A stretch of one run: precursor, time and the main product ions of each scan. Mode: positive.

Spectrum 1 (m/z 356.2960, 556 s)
99.0545 | 31
109.0294 | 30
119.0532 | 100
120.0558 | 35
123.0428 | 33
125.0956 | 30
133.0649 | 76
133.0958 | 33
136.0643 | 30
142.0888 | 49
147.0776 | 74
149.0616 | 43
153.1142 | 31
157.1015 | 31
163.0777 | 32
164.9963 | 34
165.1408 | 30
169.1401 | 43
171.0129 | 30
177.0658 | 35
213.1594 | 30
220.1649 | 30
244.1275 | 42
249.0304 | 31
265.0935 | 32
297.2557 | 31
315.2684 | 52
316.2737 | 30

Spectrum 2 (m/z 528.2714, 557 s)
100.0766 | 3
120.0834 | 3
155.0149 | 2
164.0695 | 3
164.1119 | 2
176.1160 | 3
188.0784 | 2
195.0241 | 2
205.1301 | 2
209.0773 | 2
214.0808 | 3
228.0597 | 2
229.1530 | 5
262.9558 | 2
300.9016 | 2
313.0429 | 3
323.2227 | 2
325.1514 | 3
339.1162 | 2
412.1410 | 4
485.2266 | 2
497.3091 | 2
526.2300 | 3
528.2722 | 100

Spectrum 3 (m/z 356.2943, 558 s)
96.9970 | 39
100.0341 | 34
101.0418 | 57
105.0703 | 38
112.1213 | 54
119.0506 | 100
119.0852 | 48
131.0526 | 34
139.0967 | 39
142.0838 | 38
147.0770 | 74
149.0634 | 34
149.1286 | 33
151.0786 | 79
164.1499 | 33
189.1098 | 33
190.0986 | 34
194.1044 | 47
244.1272 | 47
245.1862 | 55
255.1922 | 33
312.1746 | 39
333.2849 | 41

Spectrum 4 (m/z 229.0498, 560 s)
115.0490 | 5
140.0504 | 5
142.0644 | 7
148.0871 | 11
166.0645 | 5
177.9562 | 5
183.0905 | 100
184.0918 | 23
185.0787 | 6
186.1381 | 5
190.1325 | 5
198.0938 | 5
210.0855 | 4
215.1155 | 4

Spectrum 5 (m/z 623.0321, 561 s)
204.9745 | 4
245.9328 | 3
247.9325 | 5
269.9339 | 4
287.9462 | 6
289.9415 | 6
290.9244 | 4
291.9401 | 4
329.9547 | 4
331.9504 | 12
333.9467 | 5
351.9608 | 8
353.9528 | 5
354.9404 | 4
393.9690 | 18
395.9659 | 4
413.9776 | 13
415.9744 | 12
455.9869 | 19
457.9854 | 7
475.9934 | 19
477.9881 | 35
478.9865 | 5
494.0072 | 4
540.0059 | 100
541.0095 | 16
558.0158 | 30
623.0329 | 93

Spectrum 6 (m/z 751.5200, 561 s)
120.0800 | 2
185.0645 | 2
187.1118 | 2
230.1520 | 2
238.1516 | 2
238.2220 | 2
258.0191 | 2
283.2572 | 2
316.0891 | 2
327.1203 | 2
343.2140 | 2
358.1669 | 2
416.1429 | 2
432.1685 | 2
460.0296 | 2
479.0387 | 2
493.2952 | 2
528.2778 | 4
539.2335 | 2
709.3458 | 2
733.1796 | 2
749.2982 | 2
751.5211 | 100

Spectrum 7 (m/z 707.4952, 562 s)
116.0719 | 1
133.0837 | 3
143.0834 | 1
147.0744 | 3
166.1247 | 1
169.1404 | 1
177.1023 | 1
197.1311 | 2
213.0911 | 1
213.1572 | 1
225.1551 | 1
227.0922 | 1
229.1599 | 1
241.1570 | 2
244.1274 | 17
245.1312 | 3
248.1065 | 1
338.2096 | 1
365.2812 | 1
366.1957 | 3
367.1968 | 1
406.3297 | 1
505.2979 | 1
511.2290 | 1
528.2729 | 1
705.2816 | 1
705.3613 | 1
707.4921 | 100

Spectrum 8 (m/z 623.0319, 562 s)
287.9504 | 4
289.9410 | 5
290.9246 | 3
291.9369 | 4
331.9536 | 11
333.9499 | 4
351.9600 | 9
353.9568 | 4
373.9578 | 3
393.9720 | 18
395.9646 | 4
413.9747 | 13
415.9687 | 10
455.9869 | 18
457.9851 | 5
475.9921 | 18
477.9901 | 32
478.9786 | 7
540.0049 | 93
541.0073 | 11
558.0137 | 33
619.4377 | 14
620.4442 | 14
621.4536 | 6
623.0314 | 100

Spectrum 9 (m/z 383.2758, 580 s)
100.0816 | 6
112.0743 | 20
126.0895 | 17
153.9991 | 5
157.1358 | 7
161.0998 | 5
178.0905 | 7
180.1044 | 6
206.0794 | 13
206.1390 | 5
225.1596 | 17
234.1101 | 31
261.1565 | 7
263.1019 | 29
279.1679 | 8
291.1704 | 32
292.1715 | 8
293.1902 | 5
295.1693 | 7
319.1621 | 9
322.2153 | 7
324.1592 | 6
336.2280 | 21
337.2322 | 9
367.2457 | 6
381.2411 | 8
381.2831 | 38
383.2779 | 100

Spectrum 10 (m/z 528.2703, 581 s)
120.0759 | 4
133.0841 | 3
135.0088 | 3
135.0821 | 2
163.0705 | 3
174.1324 | 2
185.0578 | 3
229.1542 | 3
249.0022 | 3
259.1073 | 3
266.1622 | 3
267.0581 | 4
268.0678 | 4
280.1135 | 2
283.2609 | 4
288.1367 | 2
309.0957 | 3
323.2003 | 3
327.2040 | 3
352.1455 | 2
365.1612 | 2
370.0741 | 3
386.1524 | 3
528.2743 | 100

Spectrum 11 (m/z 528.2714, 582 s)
133.0839 | 4
135.0530 | 2
170.0611 | 3
181.0052 | 4
229.1572 | 2
237.1055 | 2
283.2609 | 3
284.2641 | 4
300.1285 | 2
326.1628 | 2
381.1854 | 2
430.7038 | 2
467.3119 | 2
526.4245 | 2
528.2730 | 100

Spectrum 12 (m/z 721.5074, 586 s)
152.1213 | 2
209.0788 | 2
214.1319 | 1
279.0904 | 1
279.1432 | 1
339.0613 | 2
340.0941 | 2
391.1765 | 2
459.1117 | 1
522.2514 | 1
551.3241 | 2
607.3972 | 3
718.3965 | 1
719.4139 | 2
721.5072 | 100

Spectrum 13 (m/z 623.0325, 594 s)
125.9907 | 6
289.9391 | 7
291.9378 | 6
331.9523 | 9
351.9597 | 7
353.9552 | 6
371.9666 | 4
393.9683 | 24
413.9727 | 12
415.9711 | 12
455.9872 | 17
457.9805 | 8
475.9946 | 16
476.9892 | 4
477.9884 | 33
478.9936 | 6
493.9977 | 5
540.0048 | 86
541.0056 | 13
558.0137 | 24
559.0240 | 4
623.0318 | 100

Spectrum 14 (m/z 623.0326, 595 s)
267.9403 | 4
289.9452 | 5
292.9226 | 4
329.9567 | 5
331.9542 | 9
333.9560 | 6
351.9568 | 9
352.9472 | 5
353.9548 | 5
393.9683 | 21
413.9762 | 14
415.9713 | 14
455.9873 | 12
457.9836 | 4
475.9916 | 21
477.9894 | 43
478.9900 | 6
540.0065 | 96
541.0072 | 7
558.0167 | 33
623.0320 | 100

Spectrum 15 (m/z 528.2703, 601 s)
110.0554 | 3
120.0814 | 2
134.9971 | 3
173.1260 | 3
229.1497 | 3
247.1399 | 3
254.0414 | 2
275.1038 | 3
283.2680 | 3
300.1007 | 3
320.0870 | 3
324.1295 | 3
329.0684 | 2
333.1592 | 2
354.0757 | 3
469.0916 | 3
528.2736 | 100

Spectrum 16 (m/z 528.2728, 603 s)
125.0977 | 3
137.1075 | 3
140.9984 | 3
169.0143 | 3
169.0760 | 3
191.1050 | 4
198.0880 | 3
206.0856 | 3
229.1507 | 3
264.0955 | 4
282.1404 | 3
335.1726 | 3
372.1204 | 3
414.1241 | 6
457.0944 | 3
526.2726 | 3
528.2741 | 100

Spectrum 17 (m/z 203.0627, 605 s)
108.0564 | 7
118.0693 | 6
130.0701 | 4
136.0179 | 7
140.1061 | 4
143.0627 | 4
144.0803 | 7
157.0743 | 4
160.0916 | 4
162.0593 | 6
163.0827 | 5
165.0441 | 7
188.0429 | 13
189.0805 | 4
190.0387 | 5
203.0648 | 100

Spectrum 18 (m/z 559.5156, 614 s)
116.0699 | 4
155.0985 | 4
184.0757 | 5
227.0929 | 4
234.0137 | 5
248.1862 | 4
269.1086 | 4
287.1042 | 5
317.1946 | 5
324.1018 | 4
363.0059 | 5
410.1922 | 4
518.2745 | 4
559.5157 | 100

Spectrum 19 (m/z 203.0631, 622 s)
112.0758 | 7
121.0417 | 6
126.0503 | 5
138.0606 | 6
159.0891 | 6
163.0289 | 6
164.0382 | 7
164.0849 | 5
170.0837 | 6
187.0836 | 5
188.0166 | 5
188.0374 | 13
188.0848 | 6
190.0396 | 5
203.0612 | 100

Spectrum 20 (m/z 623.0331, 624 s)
125.9904 | 4
247.9337 | 5
267.9425 | 4
269.9323 | 4
274.9303 | 6
287.9471 | 6
289.9393 | 6
290.9242 | 4
331.9518 | 10
333.9458 | 4
349.9682 | 5
351.9634 | 6
352.9405 | 4
353.9490 | 5
393.9698 | 25
395.9666 | 5
413.9749 | 13
415.9714 | 15
455.9886 | 15
457.9864 | 5
475.9940 | 25
477.9874 | 36
478.9819 | 4
540.0055 | 89
541.0112 | 11
558.0173 | 26
559.0223 | 4
623.0308 | 100

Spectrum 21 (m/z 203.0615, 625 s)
107.0738 | 4
110.0044 | 3
122.0748 | 7
133.0729 | 3
137.0921 | 4
144.0692 | 3
155.1699 | 4
163.0358 | 6
163.0981 | 3
164.0421 | 4
186.0498 | 3
188.0394 | 27
203.0637 | 100

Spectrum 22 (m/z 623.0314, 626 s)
168.0014 | 4
269.9364 | 7
287.9443 | 6
289.9418 | 6
290.9302 | 5
291.9392 | 4
311.9464 | 4
329.9594 | 4
331.9552 | 12
332.9528 | 5
351.9581 | 8
353.9532 | 7
373.9652 | 4
393.9703 | 27
395.9616 | 5
413.9778 | 12
415.9676 | 12
416.9507 | 5
455.9878 | 17
457.9861 | 5
475.9925 | 23
477.9899 | 49
478.9880 | 5
540.0054 | 100
540.9993 | 7
558.0159 | 31
559.0264 | 4
623.0308 | 93

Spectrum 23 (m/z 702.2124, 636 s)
167.0555 | 25
223.0626 | 50
224.0671 | 10
225.0421 | 20
226.0431 | 8
239.0992 | 6
266.9962 | 6
281.0495 | 11
285.0078 | 44
286.0083 | 10
287.0041 | 5
297.0805 | 15
299.0602 | 67
300.0591 | 16
301.0585 | 13
303.0226 | 18
341.0192 | 10
355.0683 | 100
356.0708 | 30
357.0670 | 18
358.0674 | 5
359.0274 | 59
360.0269 | 21
371.0967 | 14
372.1028 | 7
373.0909 | 11
429.0878 | 18
431.0861 | 10

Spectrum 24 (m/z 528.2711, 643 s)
135.0423 | 5
154.0478 | 6
179.1119 | 6
190.0710 | 7
196.0022 | 6
198.1209 | 6
205.0165 | 9
217.0757 | 6
237.1192 | 5
247.1214 | 5
259.1049 | 7
299.1949 | 7
312.1408 | 5
313.0330 | 5
339.1824 | 7
363.0652 | 5
375.2424 | 5
403.1344 | 5
467.2503 | 6
485.1075 | 5
510.2855 | 5
525.2284 | 6
525.3593 | 5
528.2714 | 100

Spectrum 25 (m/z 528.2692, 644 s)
157.1300 | 7
226.0456 | 7
233.1595 | 6
258.0550 | 5
281.0815 | 6
299.0747 | 6
299.1982 | 6
316.1203 | 6
333.1631 | 6
336.1384 | 6
341.1242 | 7
353.0716 | 5
437.3549 | 5
528.2708 | 100

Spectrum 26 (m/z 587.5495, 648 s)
149.0249 | 4
153.1016 | 4
184.0703 | 4
200.0849 | 4
203.0194 | 4
203.0992 | 4
277.0432 | 4
281.0808 | 4
304.0797 | 4
313.1153 | 4
329.1986 | 4
469.2049 | 4
526.3494 | 4
528.2700 | 19
529.2711 | 5
541.2203 | 4
558.0206 | 6
571.1726 | 4
584.1965 | 5
587.5456 | 100

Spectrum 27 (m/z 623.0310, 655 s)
168.0018 | 7
247.9287 | 6
267.9414 | 4
268.9883 | 5
269.9339 | 5
289.9395 | 7
290.9289 | 5
291.9350 | 5
329.9601 | 8
331.9492 | 14
333.9426 | 5
349.9560 | 6
351.9557 | 8
353.9552 | 12
373.9626 | 7
391.9724 | 5
393.9679 | 19
413.9732 | 21
415.9738 | 15
455.9912 | 27
457.9792 | 12
475.9919 | 23
477.9881 | 42
478.9809 | 9
540.0038 | 100
541.0093 | 17
558.0161 | 34
623.0316 | 88

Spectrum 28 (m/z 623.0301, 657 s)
123.0403 | 5
245.9325 | 5
247.9313 | 7
269.9406 | 6
289.9429 | 5
329.9557 | 5
331.9508 | 10
351.9582 | 9
352.9376 | 5
353.9545 | 4
354.9400 | 5
393.9718 | 13
413.9780 | 19
414.9833 | 5
415.9777 | 15
455.9928 | 11
457.9748 | 7
475.9964 | 26
477.9886 | 29
478.9891 | 5
496.0025 | 5
540.0060 | 78
540.9985 | 11
558.0219 | 16
559.0173 | 6
559.5195 | 5
602.0338 | 5
623.0302 | 100

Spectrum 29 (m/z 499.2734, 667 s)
120.0887 | 3
140.9730 | 3
154.0496 | 3
176.0584 | 3
282.0887 | 5
293.0126 | 4
295.1503 | 3
336.0219 | 3
342.2029 | 3
376.2349 | 3
383.8183 | 3
396.1400 | 3
410.2480 | 4
437.2012 | 4
455.2130 | 3
499.2718 | 100

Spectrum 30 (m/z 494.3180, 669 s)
147.1174 | 10
161.1310 | 4
188.0643 | 4
195.1116 | 4
236.1468 | 4
251.0816 | 5
253.0410 | 100
254.0486 | 13
271.0495 | 5
309.1038 | 95
310.1071 | 16
327.1414 | 7
365.1656 | 65
366.1670 | 9
383.1796 | 5
421.2249 | 14
422.2342 | 6
437.1938 | 7

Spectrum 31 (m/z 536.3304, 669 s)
109.1023 | 2
110.0725 | 3
162.0462 | 2
176.0721 | 2
215.0014 | 2
215.0548 | 3
253.0415 | 25
254.0445 | 4
262.9694 | 2
281.2911 | 9
282.2794 | 100
283.2847 | 17
299.3039 | 12
300.3036 | 5
309.1026 | 32
310.0228 | 2
310.1142 | 4
327.1142 | 5
363.1740 | 2
365.1628 | 33
366.1678 | 4
383.1819 | 6
421.2319 | 3
422.2607 | 2
424.1261 | 3
441.2121 | 3
475.2171 | 3
499.2770 | 16

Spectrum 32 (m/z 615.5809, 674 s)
140.9057 | 4
175.0164 | 5
191.0456 | 5
333.0831 | 4
350.1787 | 4
358.1101 | 4
371.1975 | 4
416.1461 | 4
421.1582 | 5
481.2484 | 4
521.2374 | 6
559.5183 | 10
572.9932 | 4
615.5800 | 100

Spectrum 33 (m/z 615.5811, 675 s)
184.9793 | 5
215.0326 | 4
232.0541 | 5
310.1190 | 4
316.1013 | 4
349.1401 | 4
353.0514 | 4
356.0602 | 4
392.1625 | 4
559.5211 | 17
613.5542 | 5
615.5773 | 100

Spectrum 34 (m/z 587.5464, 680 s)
158.9650 | 5
230.0254 | 6
273.0639 | 7
281.1097 | 7
295.0207 | 5
321.0695 | 5
471.0714 | 5
528.2758 | 12
529.2153 | 6
547.0255 | 8
556.4506 | 5
587.5502 | 100

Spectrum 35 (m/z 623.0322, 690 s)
105.9803 | 7
123.0422 | 12
143.0129 | 8
177.0526 | 8
191.9542 | 8
205.0487 | 8
241.0315 | 8
248.9102 | 8
285.9494 | 10
287.9382 | 18
290.9207 | 9
303.1942 | 7
329.9550 | 9
351.9675 | 12
393.9654 | 19
413.9805 | 26
415.9697 | 23
448.0281 | 7
455.9817 | 30
457.9873 | 17
476.0023 | 13
477.9908 | 31
540.0051 | 88
541.0125 | 10
558.0199 | 40
580.2319 | 8
581.2049 | 7
623.0300 | 100

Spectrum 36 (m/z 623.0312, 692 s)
130.0027 | 4
142.0158 | 5
247.9308 | 5
289.9449 | 10
292.9146 | 5
311.1057 | 4
329.9619 | 6
331.9515 | 8
344.0830 | 4
373.9664 | 16
393.9685 | 20
394.9542 | 4
411.9727 | 4
415.9654 | 16
437.1739 | 4
455.9874 | 16
457.9817 | 4
475.9962 | 14
477.0113 | 5
477.9889 | 29
478.9829 | 9
495.9999 | 4
540.0106 | 52
541.0121 | 12
558.0196 | 22
559.0261 | 6
621.3864 | 5
623.0306 | 100

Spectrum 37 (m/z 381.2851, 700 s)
103.1242 | 7
112.0742 | 26
126.0925 | 17
171.1592 | 6
178.0870 | 11
180.1018 | 24
194.0856 | 9
210.1091 | 7
224.1671 | 6
225.1621 | 18
234.1123 | 65
235.0702 | 5
235.1198 | 8
236.1242 | 11
263.1320 | 9
263.1758 | 13
265.1547 | 6
279.1683 | 21
291.1708 | 72
292.1732 | 14
293.1818 | 8
322.2155 | 6
336.2292 | 50
337.2081 | 6
337.2289 | 13
338.1774 | 6
379.1905 | 6
381.2851 | 100

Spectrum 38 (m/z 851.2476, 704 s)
149.0495 | 8
223.0614 | 14
224.0676 | 10
225.0428 | 7
229.1534 | 6
268.9691 | 7
281.0504 | 9
297.1044 | 6
299.0601 | 28
300.0621 | 8
301.0552 | 6
341.0314 | 7
355.0685 | 100
356.0710 | 27
357.0826 | 19
359.0279 | 50
360.0363 | 9
361.0241 | 7
371.1133 | 9
372.0930 | 15
373.0865 | 10
374.0940 | 8
375.0726 | 7
415.0369 | 6
429.0908 | 11
430.0640 | 8
430.1005 | 7
445.1107 | 8

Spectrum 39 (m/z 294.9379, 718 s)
125.0694 | 20
127.1095 | 5
131.0093 | 11
136.0746 | 6
137.0702 | 6
164.9995 | 16
179.1207 | 7
221.1644 | 19
222.1772 | 7
224.1332 | 6
237.0876 | 7
238.1564 | 6
247.1110 | 10
247.9671 | 8
249.1154 | 7
249.1577 | 100
250.1586 | 18
251.0164 | 6
254.2955 | 7
293.0440 | 11
293.1737 | 14
293.2067 | 20

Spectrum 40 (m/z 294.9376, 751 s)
115.9682 | 6
118.0881 | 9
133.9753 | 9
151.0851 | 7
158.9629 | 22
161.0201 | 6
170.1906 | 7
193.0469 | 6
204.0705 | 6
221.1626 | 45
237.1078 | 8
249.1606 | 100
250.1685 | 15
261.0086 | 7
293.0450 | 6
293.1995 | 6

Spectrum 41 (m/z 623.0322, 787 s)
204.9696 | 4
274.9309 | 5
289.9400 | 6
290.9311 | 4
291.9318 | 4
331.9532 | 12
349.9577 | 5
351.9570 | 6
352.9421 | 5
373.9631 | 4
393.9688 | 26
395.9626 | 5
413.9755 | 16
415.9715 | 16
455.9870 | 24
457.9859 | 7
475.9918 | 22
476.9938 | 4
477.9895 | 41
478.9874 | 4
520.2147 | 5
522.2053 | 5
538.2226 | 6
540.0047 | 100
541.0071 | 16
558.0134 | 32
559.0152 | 4
623.0326 | 97

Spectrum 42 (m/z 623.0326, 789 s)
287.9482 | 5
289.9426 | 5
291.9411 | 4
329.9602 | 5
331.9515 | 10
332.9347 | 4
333.9490 | 5
351.9599 | 8
353.9560 | 4
373.9649 | 4
391.9678 | 4
393.9706 | 20
395.9660 | 4
413.9758 | 14
415.9728 | 17
416.9535 | 5
455.9877 | 19
457.9821 | 5
475.9950 | 22
477.9883 | 38
478.9907 | 7
520.2140 | 4
538.2320 | 8
540.0073 | 95
541.0073 | 11
558.0187 | 32
558.2428 | 4
623.0300 | 100

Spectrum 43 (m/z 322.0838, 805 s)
97.0305 | 7
107.0869 | 6
133.0985 | 7
135.0329 | 6
152.0552 | 100
153.0426 | 25
153.0616 | 11
213.0482 | 6
244.9530 | 6
254.0480 | 6
279.1252 | 5

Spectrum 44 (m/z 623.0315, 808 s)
125.9900 | 6
269.9394 | 5
287.9464 | 5
289.9440 | 6
290.9261 | 5
309.9504 | 4
311.9454 | 3
329.9578 | 5
331.9532 | 11
333.9500 | 3
351.9589 | 9
353.9539 | 5
373.9598 | 4
393.9706 | 21
395.9651 | 5
413.9762 | 14
415.9718 | 15
455.9865 | 19
457.9836 | 5
475.9938 | 21
477.9900 | 42
478.9840 | 4
540.0063 | 100
541.0061 | 11
558.0187 | 32
559.0255 | 4
623.0321 | 98

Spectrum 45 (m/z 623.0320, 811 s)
269.9362 | 4
274.9302 | 3
287.9467 | 4
289.9428 | 7
290.9261 | 4
291.9388 | 4
311.9451 | 4
329.9584 | 5
331.9529 | 12
333.9488 | 5
351.9569 | 9
353.9558 | 4
373.9682 | 4
393.9687 | 21
395.9667 | 5
413.9770 | 13
415.9727 | 14
455.9867 | 21
457.9830 | 7
475.9925 | 23
476.9901 | 3
477.9883 | 39
478.9884 | 6
540.0054 | 100
541.0068 | 11
558.0150 | 32
559.0175 | 5
623.0327 | 89

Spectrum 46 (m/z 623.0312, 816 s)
125.9906 | 4
269.9350 | 4
287.9448 | 4
289.9414 | 8
290.9249 | 4
291.9393 | 5
311.9460 | 3
331.9529 | 11
351.9599 | 8
352.9436 | 4
353.9503 | 4
373.9649 | 4
391.9742 | 3
393.9703 | 21
395.9640 | 5
411.9810 | 4
413.9752 | 15
415.9730 | 14
455.9859 | 18
457.9823 | 5
475.9922 | 23
477.9886 | 40
478.9857 | 5
540.0053 | 100
541.0068 | 15
558.0159 | 34
559.0181 | 5
623.0314 | 94

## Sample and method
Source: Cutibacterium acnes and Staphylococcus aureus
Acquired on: maXis
Strain: KPA171202 and JE2
Treatment: coculture
Material: culture supernatant XAD16 extract
Setting: anaerobic culture
Medium: BHI liquid medium
Method: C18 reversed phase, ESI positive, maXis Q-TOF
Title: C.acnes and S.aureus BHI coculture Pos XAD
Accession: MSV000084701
